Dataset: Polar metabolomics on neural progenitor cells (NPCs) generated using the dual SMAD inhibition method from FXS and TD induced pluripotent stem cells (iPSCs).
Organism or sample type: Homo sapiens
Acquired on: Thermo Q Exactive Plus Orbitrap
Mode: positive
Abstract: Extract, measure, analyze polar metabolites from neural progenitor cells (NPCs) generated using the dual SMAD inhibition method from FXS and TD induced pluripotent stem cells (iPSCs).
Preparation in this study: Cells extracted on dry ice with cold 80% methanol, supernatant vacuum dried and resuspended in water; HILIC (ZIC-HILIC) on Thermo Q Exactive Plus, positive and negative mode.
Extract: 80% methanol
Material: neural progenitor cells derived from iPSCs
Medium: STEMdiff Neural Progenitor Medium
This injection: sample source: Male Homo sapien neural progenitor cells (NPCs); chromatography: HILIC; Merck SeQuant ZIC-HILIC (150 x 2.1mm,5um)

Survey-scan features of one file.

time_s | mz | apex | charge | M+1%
264 | 85.040 | 9.9e4 | - | -
264 | 365.207 | 9.4e4 | - | -
264 | 101.060 | 8.2e4 | - | -
264 | 116.053 | 7.6e4 | - | -
264 | 164.115 | 6.7e4 | - | -
264 | 223.020 | 6.5e4 | - | -
265 | 122.071 | 6.0e5 | - | -
265 | 143.154 | 2.7e5 | - | -
265 | 147.113 | 2.2e5 | - | -
265 | 176.038 | 2.0e5 | - | -
265 | 139.018 | 1.5e5 | - | -
265 | 174.112 | 1.4e5 | - | -
265 | 323.095 | 1.4e5 | - | -
265 | 357.170 | 1.4e5 | - | -
265 | 102.067 | 1.0e5 | - | -
265 | 193.108 | 9.6e4 | - | -
265 | 128.143 | 8.9e4 | - | -
265 | 305.157 | 7.8e4 | - | -
265 | 447.214 | 7.4e4 | - | -
265 | 168.113 | 6.9e4 | - | -
265 | 101.116 | 6.9e4 | - | -
265 | 245.149 | 4.7e4 | - | -
266 | 258.074 | 6.2e5 | 1 | 11
266 | 221.115 | 4.4e5 | - | -
266 | 245.118 | 2.9e5 | - | -
266 | 174.128 | 2.5e5 | - | -
266 | 346.073 | 2.1e5 | - | -
266 | 150.066 | 1.1e5 | - | -
266 | 188.093 | 1.0e5 | - | -
266 | 114.128 | 9.3e4 | - | -
266 | 177.113 | 9.2e4 | - | -
266 | 116.034 | 8.2e4 | - | -
266 | 232.075 | 7.6e4 | - | -
266 | 137.059 | 7.2e4 | - | -
268 | 88.022 | 5.7e5 | - | -
268 | 369.149 | 2.2e5 | - | -
268 | 142.086 | 1.2e5 | - | -
268 | 76.040 | 1.2e5 | - | -
268 | 152.071 | 1.1e5 | - | -
268 | 204.123 | 1.1e5 | - | -
